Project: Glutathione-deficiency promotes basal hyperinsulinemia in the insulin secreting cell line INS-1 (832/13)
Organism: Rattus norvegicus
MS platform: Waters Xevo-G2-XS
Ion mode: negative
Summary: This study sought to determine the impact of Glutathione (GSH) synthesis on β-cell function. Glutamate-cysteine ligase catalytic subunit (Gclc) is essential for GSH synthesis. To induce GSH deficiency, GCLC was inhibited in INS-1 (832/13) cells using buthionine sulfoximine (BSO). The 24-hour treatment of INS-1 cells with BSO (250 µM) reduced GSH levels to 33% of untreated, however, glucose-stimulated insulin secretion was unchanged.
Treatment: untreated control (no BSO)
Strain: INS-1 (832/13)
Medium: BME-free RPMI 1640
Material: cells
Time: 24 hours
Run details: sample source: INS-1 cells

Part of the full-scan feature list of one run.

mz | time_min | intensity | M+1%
493.962 | 4.66 | 6.9e3 | -
616.013 | 4.66 | 6.8e3 | 28
558.956 | 4.66 | 6.5e3 | -
226.048 | 4.66 | 5.4e3 | -
524.114 | 4.66 | 7.2e4 | 15
200.033 | 4.66 | 7.0e4 | -
271.407 | 4.66 | 5.2e4 | -
510.100 | 4.66 | 4.0e4 | 18
276.123 | 4.66 | 3.5e4 | -
679.154 | 4.66 | 3.2e4 | 21
589.113 | 4.66 | 3.2e4 | 25
426.140 | 4.66 | 2.8e4 | -
736.210 | 4.66 | 2.3e4 | -
453.042 | 4.66 | 1.9e4 | -
665.136 | 4.66 | 1.6e4 | -
622.094 | 4.66 | 1.6e4 | 21
608.078 | 4.66 | 1.3e4 | -
198.074 | 4.66 | 1.3e4 | -
565.037 | 4.66 | 1.0e4 | -
369.082 | 4.66 | 9.0e3 | -
834.188 | 4.66 | 8.6e3 | -
744.145 | 4.66 | 8.5e3 | -
275.120 | 4.66 | 8.1e3 | -
565.199 | 4.66 | 6.8e3 | -
673.069 | 4.66 | 6.8e3 | 40
777.130 | 4.66 | 5.7e3 | -
355.067 | 4.66 | 5.5e3 | -
508.145 | 4.66 | 5.4e3 | -
763.116 | 4.66 | 5.3e3 | -
258.082 | 4.66 | 5.2e3 | -
413.975 | 4.67 | 1.1e4 | -
596.048 | 4.67 | 6.9e3 | -
569.008 | 4.67 | 6.8e3 | 22
184.057 | 4.67 | 5.6e3 | -
536.030 | 4.67 | 5.5e3 | -
517.036 | 4.67 | 5.5e3 | -
372.197 | 4.67 | 5.1e3 | 39
296.135 | 4.67 | 2.9e4 | 13
490.135 | 4.67 | 2.2e4 | 20
116.318 | 4.67 | 2.2e4 | -
433.076 | 4.67 | 1.6e4 | 37
471.033 | 4.67 | 1.5e4 | 19
121.087 | 4.67 | 1.5e4 | -
588.111 | 4.67 | 1.4e4 | -
373.056 | 4.67 | 1.1e4 | 18
528.090 | 4.67 | 1.1e4 | -
531.053 | 4.67 | 8.0e3 | -
574.096 | 4.67 | 7.1e3 | -
419.062 | 4.67 | 6.1e3 | -
457.017 | 4.67 | 5.8e3 | -
686.093 | 4.67 | 5.7e3 | -
264.027 | 4.68 | 6.7e4 | 10
315.999 | 4.68 | 1.7e4 | 11
161.044 | 4.68 | 7.9e3 | -
293.033 | 4.68 | 3.3e4 | 15
305.033 | 4.68 | 1.4e4 | -
319.126 | 4.68 | 1.3e4 | -
323.042 | 4.69 | 4.5e4 | 15
365.054 | 4.69 | 3.9e4 | -
219.023 | 4.69 | 1.5e4 | -
656.083 | 4.69 | 7.9e3 | -
562.068 | 4.69 | 6.0e3 | -
163.039 | 4.70 | 6.1e4 | -
180.311 | 4.70 | 5.7e4 | -
421.076 | 4.70 | 1.6e4 | 20
189.096 | 4.70 | 1.4e4 | -
93.033 | 4.70 | 7.7e3 | -
188.092 | 4.70 | 6.9e3 | -
399.297 | 4.70 | 4.1e4 | 7
119.048 | 4.70 | 2.5e4 | -
399.461 | 4.70 | 9.9e3 | -
408.125 | 4.70 | 9.4e3 | 14
254.000 | 4.70 | 6.8e3 | -
327.062 | 4.71 | 5.9e3 | -
207.100 | 4.71 | 6.9e3 | -
303.110 | 4.72 | 3.3e4 | 16
203.082 | 4.72 | 8.8e3 | 15
262.071 | 4.72 | 8.1e3 | -
196.059 | 4.73 | 2.3e4 | 11
276.076 | 4.73 | 8.5e3 | -
289.075 | 4.73 | 5.1e3 | -
277.073 | 4.74 | 3.9e4 | -
255.232 | 4.74 | 5.8e3 | 22
187.041 | 4.74 | 5.5e3 | -
268.092 | 4.75 | 6.3e4 | 11
349.095 | 4.75 | 2.8e4 | 14
313.118 | 4.75 | 1.3e4 | 23
247.064 | 4.75 | 6.6e3 | -
289.071 | 4.76 | 5.9e3 | -
225.055 | 4.76 | 1.9e4 | -
545.154 | 4.76 | 9.7e3 | 25
341.065 | 4.76 | 7.5e3 | 21
348.098 | 4.76 | 7.3e3 | -
367.456 | 4.77 | 5.2e4 | -
186.091 | 4.77 | 1.8e4 | -
144.081 | 4.77 | 1.4e4 | 12
368.465 | 4.77 | 1.2e4 | -
529.177 | 4.77 | 7.9e3 | 28
236.092 | 4.77 | 7.3e3 | -
259.413 | 4.77 | 5.5e3 | -
185.021 | 4.77 | 9.6e3 | -
325.092 | 4.77 | 6.6e3 | -
487.180 | 4.77 | 5.4e3 | 30
157.096 | 4.78 | 8.3e3 | -
331.090 | 4.78 | 3.1e4 | 14
347.065 | 4.78 | 1.8e4 | -
493.122 | 4.78 | 1.5e4 | 20
229.144 | 4.78 | 1.2e4 | 13
470.108 | 4.78 | 9.0e3 | 22
291.005 | 4.78 | 7.6e3 | 10
477.145 | 4.79 | 2.8e4 | 21
306.088 | 4.79 | 2.4e4 | -
454.132 | 4.79 | 1.4e4 | 20
357.106 | 4.79 | 7.0e3 | -
518.128 | 4.79 | 6.4e3 | 22
275.032 | 4.80 | 1.0e4 | -
365.133 | 4.80 | 8.6e3 | -
383.065 | 4.81 | 5.7e4 | -
401.074 | 4.81 | 1.9e4 | -
128.784 | 4.81 | 4.7e4 | -
408.088 | 4.81 | 1.8e4 | 28
613.058 | 4.81 | 7.6e3 | 24
130.245 | 4.81 | 6.8e3 | -
462.030 | 4.81 | 5.5e3 | 20
559.113 | 4.81 | 5.5e3 | 40
279.365 | 4.82 | 1.9e4 | -
430.083 | 4.82 | 1.9e4 | 18
133.050 | 4.82 | 1.3e4 | -
446.056 | 4.82 | 9.9e3 | 20
597.081 | 4.82 | 9.4e3 | 25
210.036 | 4.83 | 1.6e4 | -
146.045 | 4.83 | 1.9e4 | 8
248.973 | 4.83 | 7.4e3 | -
313.045 | 4.83 | 5.2e3 | -
297.070 | 4.84 | 3.1e4 | -
268.092 | 4.84 | 1.6e4 | -
464.168 | 4.84 | 6.0e3 | -
214.071 | 4.84 | 1.4e4 | -
491.169 | 4.84 | 5.4e3 | 33
404.089 | 4.85 | 5.4e4 | 14
114.055 | 4.85 | 3.2e4 | 6
443.164 | 4.85 | 2.4e4 | 17
353.133 | 4.85 | 1.8e4 | -
141.016 | 4.85 | 1.1e4 | -
130.086 | 4.85 | 4.7e4 | 6
322.067 | 4.85 | 3.6e4 | -
552.218 | 4.85 | 3.3e4 | -
384.086 | 4.85 | 1.5e4 | -
292.140 | 4.85 | 1.2e4 | 16
202.108 | 4.85 | 1.2e4 | -
568.198 | 4.85 | 5.9e3 | -
480.187 | 4.86 | 1.3e4 | -
644.262 | 4.86 | 6.4e3 | 35
573.229 | 4.86 | 6.2e3 | -
300.124 | 4.86 | 5.7e3 | -
600.225 | 4.86 | 5.4e3 | -
735.259 | 4.86 | 2.8e4 | 35
1033.312 | 4.86 | 2.0e4 | 38
541.209 | 4.86 | 1.8e4 | 23
526.217 | 4.86 | 7.5e3 | -
321.052 | 4.86 | 6.1e3 | -
560.216 | 4.86 | 5.6e3 | -
564.224 | 4.87 | 3.1e4 | 23
335.068 | 4.87 | 3.0e4 | 11
603.231 | 4.87 | 1.4e4 | 36
789.203 | 4.87 | 7.8e3 | 27
527.161 | 4.87 | 6.1e3 | -
773.227 | 4.87 | 3.1e4 | 31
513.374 | 4.88 | 1.2e4 | -
588.207 | 4.88 | 5.6e3 | 23
79.956 | 4.89 | 3.4e4 | -
516.146 | 4.89 | 8.4e3 | -
475.411 | 4.89 | 3.9e4 | 6
475.589 | 4.89 | 1.2e4 | 18
106.980 | 4.89 | 7.7e3 | 4
475.693 | 4.89 | 6.2e3 | 27
246.402 | 4.90 | 1.2e4 | -
243.844 | 4.90 | 7.4e3 | -
191.048 | 4.90 | 5.3e3 | 10
242.005 | 4.90 | 5.7e4 | -
207.079 | 4.90 | 5.3e4 | 8
193.064 | 4.90 | 4.3e4 | 7
242.624 | 4.90 | 3.9e4 | -
244.621 | 4.90 | 1.4e4 | -
243.697 | 4.90 | 1.1e4 | -
177.033 | 4.90 | 6.1e3 | -
235.077 | 4.91 | 4.0e4 | 10
302.038 | 4.92 | 4.8e4 | 9
181.995 | 4.92 | 1.9e4 | 7
757.530 | 4.93 | 5.4e4 | -
501.516 | 4.93 | 2.7e4 | -
499.581 | 4.93 | 2.4e4 | -
295.048 | 4.93 | 9.3e3 | -
761.249 | 4.93 | 9.1e3 | -
552.222 | 4.94 | 7.4e4 | 18
1099.340 | 4.94 | 7.2e4 | 38
1181.346 | 4.94 | 2.7e4 | 44
295.052 | 4.94 | 2.4e4 | -
562.119 | 4.94 | 1.2e4 | -
601.156 | 4.94 | 1.1e4 | -
257.057 | 4.94 | 1.0e4 | -
297.048 | 4.94 | 8.1e3 | -
130.086 | 4.94 | 6.9e3 | -
384.087 | 4.94 | 6.7e3 | -
1003.267 | 4.94 | 6.4e4 | -
307.077 | 4.94 | 5.1e4 | 7
401.300 | 4.94 | 3.7e4 | -
505.081 | 4.94 | 1.7e4 | 16
341.076 | 4.94 | 1.7e4 | -
376.153 | 4.94 | 1.5e4 | -
390.167 | 4.94 | 1.3e4 | -
423.078 | 4.94 | 1.3e4 | -
931.156 | 4.94 | 1.2e4 | -
374.142 | 4.94 | 1.1e4 | -
683.158 | 4.94 | 8.4e3 | -
765.165 | 4.94 | 7.0e3 | -
201.024 | 4.94 | 6.4e3 | -
849.153 | 4.94 | 5.5e3 | -
847.169 | 4.94 | 5.2e3 | -
483.324 | 4.95 | 5.0e4 | -
1177.169 | 4.95 | 1.6e4 | -
587.085 | 4.95 | 1.5e4 | -
669.091 | 4.95 | 1.3e4 | 19
671.073 | 4.95 | 1.0e4 | -
991.196 | 4.95 | 1.0e4 | -
917.081 | 4.95 | 4.8e4 | 23
999.084 | 4.95 | 4.8e4 | -
835.077 | 4.95 | 4.3e4 | 23
565.344 | 4.95 | 3.7e4 | -
753.074 | 4.95 | 2.9e4 | 20
647.367 | 4.95 | 1.3e4 | -
1154.202 | 4.95 | 6.5e3 | -
1081.088 | 4.96 | 4.6e4 | 29
1163.090 | 4.96 | 4.4e4 | 29
413.002 | 4.96 | 5.4e3 | -
478.975 | 4.96 | 5.3e3 | -
1008.977 | 4.96 | 1.6e4 | 28
1076.966 | 4.96 | 1.5e4 | 27
628.965 | 4.96 | 1.3e4 | 17
994.961 | 4.96 | 9.1e3 | -
577.004 | 4.96 | 8.8e3 | -
495.003 | 4.96 | 7.8e3 | -
263.010 | 4.96 | 6.8e3 | -
1062.947 | 4.96 | 6.3e3 | -
696.956 | 4.96 | 5.3e3 | -
1057.128 | 4.97 | 6.1e4 | 28
642.981 | 4.97 | 5.8e4 | 14
1139.132 | 4.97 | 4.4e4 | 32
1090.976 | 4.97 | 2.5e4 | 24
560.976 | 4.97 | 2.3e4 | 15
710.970 | 4.97 | 2.1e4 | 18
1158.967 | 4.97 | 1.4e4 | 28
942.976 | 4.97 | 8.9e3 | -
860.969 | 4.97 | 8.2e3 | -
263.013 | 4.97 | 7.5e3 | -
926.968 | 4.97 | 7.1e3 | 31
778.960 | 4.97 | 6.8e3 | -
956.981 | 4.97 | 3.5e4 | 23
874.977 | 4.97 | 3.4e4 | 18
1173.984 | 4.97 | 7.0e3 | 50
808.990 | 4.97 | 6.7e3 | -
362.979 | 4.97 | 5.3e3 | -
1078.992 | 4.97 | 5.1e3 | -
276.991 | 4.98 | 8.0e4 | 5
141.136 | 4.98 | 7.6e4 | -
823.007 | 4.98 | 1.5e4 | -
194.988 | 4.98 | 1.3e4 | -
1188.977 | 4.98 | 6.6e3 | -
525.007 | 4.98 | 5.5e3 | -
1038.984 | 4.98 | 4.0e4 | 20
1120.987 | 4.98 | 3.3e4 | 26
792.973 | 4.98 | 3.0e4 | 19
1024.972 | 4.98 | 9.1e3 | -
890.998 | 4.98 | 8.6e3 | -
1106.974 | 4.98 | 8.0e3 | -
447.035 | 4.98 | 5.2e3 | -
455.228 | 4.99 | 3.9e4 | -
740.003 | 4.99 | 3.5e4 | 34
673.998 | 4.99 | 5.2e3 | -
771.009 | 4.99 | 6.1e3 | -
1070.021 | 4.99 | 5.7e3 | -
780.012 | 5.00 | 5.6e3 | -
1055.001 | 5.01 | 1.1e4 | 26
922.986 | 5.01 | 5.1e3 | -
388.226 | 5.02 | 4.5e4 | -
919.008 | 5.02 | 1.7e4 | -
937.001 | 5.02 | 1.5e4 | 26
854.997 | 5.02 | 1.4e4 | 22
772.992 | 5.02 | 1.2e4 | -
608.987 | 5.02 | 1.1e4 | -
537.435 | 5.02 | 1.1e4 | -
526.983 | 5.02 | 9.8e3 | -
1168.991 | 5.02 | 9.6e3 | -
1086.988 | 5.02 | 9.0e3 | 33
619.141 | 5.02 | 8.8e3 | -
607.008 | 5.02 | 7.8e3 | -
444.983 | 5.02 | 7.5e3 | -
1004.986 | 5.02 | 7.5e3 | 33
537.132 | 5.02 | 7.5e3 | -
362.982 | 5.02 | 7.3e3 | -
1136.009 | 5.03 | 2.8e4 | 41
690.991 | 5.03 | 1.1e4 | 28
862.002 | 5.03 | 5.4e3 | -
944.014 | 5.03 | 6.8e3 | -
731.012 | 5.04 | 6.8e3 | -
224.021 | 5.05 | 6.4e4 | 21
293.011 | 5.05 | 9.6e3 | -
783.309 | 5.06 | 3.1e4 | -
1113.041 | 5.06 | 2.2e4 | -
701.505 | 5.06 | 1.3e4 | -
704.033 | 5.06 | 8.9e3 | -
537.250 | 5.07 | 8.0e4 | -
1097.027 | 5.07 | 7.3e4 | 26
672.993 | 5.07 | 5.8e4 | -
754.995 | 5.07 | 3.6e4 | 20
836.999 | 5.07 | 2.8e4 | 26
918.999 | 5.07 | 2.7e4 | 31
1001.006 | 5.07 | 2.3e4 | 31
457.017 | 5.07 | 2.1e4 | 13
1083.011 | 5.07 | 1.9e4 | 39
1165.014 | 5.07 | 1.7e4 | -
619.477 | 5.07 | 1.4e4 | -
862.021 | 5.07 | 1.3e4 | -
935.026 | 5.07 | 8.9e3 | -
206.004 | 5.07 | 8.3e3 | -
1181.039 | 5.07 | 7.7e3 | -
675.018 | 5.07 | 6.6e3 | -
591.993 | 5.07 | 5.7e3 | -
616.020 | 5.08 | 3.3e4 | -
698.022 | 5.08 | 3.0e4 | 17
534.015 | 5.08 | 3.0e4 | -
452.012 | 5.08 | 2.4e4 | -
370.011 | 5.08 | 2.2e4 | -
780.023 | 5.08 | 1.6e4 | -
288.007 | 5.08 | 1.5e4 | -
944.026 | 5.08 | 1.2e4 | 31
1190.033 | 5.08 | 8.3e3 | -
684.001 | 5.08 | 6.1e3 | -
306.202 | 5.08 | 1.4e4 | -
862.032 | 5.08 | 1.3e4 | -
675.026 | 5.09 | 6.6e3 | -
593.021 | 5.09 | 6.9e3 | -
511.018 | 5.10 | 8.0e3 | -
1180.039 | 5.10 | 1.6e4 | -
731.014 | 5.10 | 5.4e3 | -
1137.004 | 5.11 | 1.1e4 | -
1055.011 | 5.11 | 9.9e3 | 23
785.032 | 5.12 | 5.2e4 | 15
540.021 | 5.12 | 5.2e3 | -
1166.046 | 5.12 | 6.5e3 | -
719.044 | 5.12 | 5.3e3 | -
308.027 | 5.12 | 5.3e3 | -
390.034 | 5.13 | 1.0e4 | -
1184.010 | 5.13 | 7.5e3 | -
1070.023 | 5.13 | 6.5e3 | -
1099.042 | 5.13 | 6.2e3 | -
224.024 | 5.14 | 6.4e4 | -
1122.990 | 5.14 | 1.0e4 | -
1102.008 | 5.15 | 6.9e3 | -
1026.016 | 5.15 | 6.4e3 | -
307.028 | 5.16 | 5.8e4 | -
757.027 | 5.17 | 5.2e3 | -
988.017 | 5.17 | 5.1e3 | -
1179.029 | 5.17 | 6.3e4 | -
621.025 | 5.17 | 5.9e4 | 13
1031.044 | 5.17 | 3.6e4 | 19
934.022 | 5.17 | 2.8e4 | -
919.005 | 5.17 | 1.7e4 | 37
865.330 | 5.17 | 1.5e4 | -
947.346 | 5.17 | 9.8e3 | -
1166.025 | 5.17 | 7.8e3 | -
853.022 | 5.17 | 7.7e3 | -
619.141 | 5.17 | 7.1e3 | -
1099.028 | 5.17 | 6.2e3 | -
1084.017 | 5.17 | 5.8e3 | 63
526.989 | 5.18 | 6.1e3 | -
1070.015 | 5.18 | 5.7e3 | -
1046.062 | 5.18 | 1.7e4 | -
147.067 | 5.18 | 8.6e3 | -
868.037 | 5.19 | 6.4e3 | -
675.021 | 5.19 | 6.2e3 | -
1043.381 | 5.19 | 7.8e4 | -
552.463 | 5.19 | 3.3e4 | -
552.702 | 5.19 | 3.1e4 | -
470.437 | 5.19 | 2.7e4 | -
263.096 | 5.19 | 9.6e3 | -
233.084 | 5.19 | 5.6e3 | -
716.803 | 5.20 | 5.6e4 | -
634.504 | 5.20 | 2.9e4 | -
1151.024 | 5.20 | 2.5e4 | -
961.621 | 5.20 | 2.4e4 | -
797.691 | 5.20 | 2.3e4 | -
1043.646 | 5.20 | 7.4e3 | -
1125.400 | 5.20 | 4.4e4 | -
1114.050 | 5.20 | 6.3e3 | -
879.589 | 5.21 | 3.8e4 | -
879.730 | 5.21 | 5.5e3 | -
1196.066 | 5.21 | 5.3e3 | -
1180.031 | 5.22 | 1.7e4 | 37
780.020 | 5.22 | 6.8e3 | -
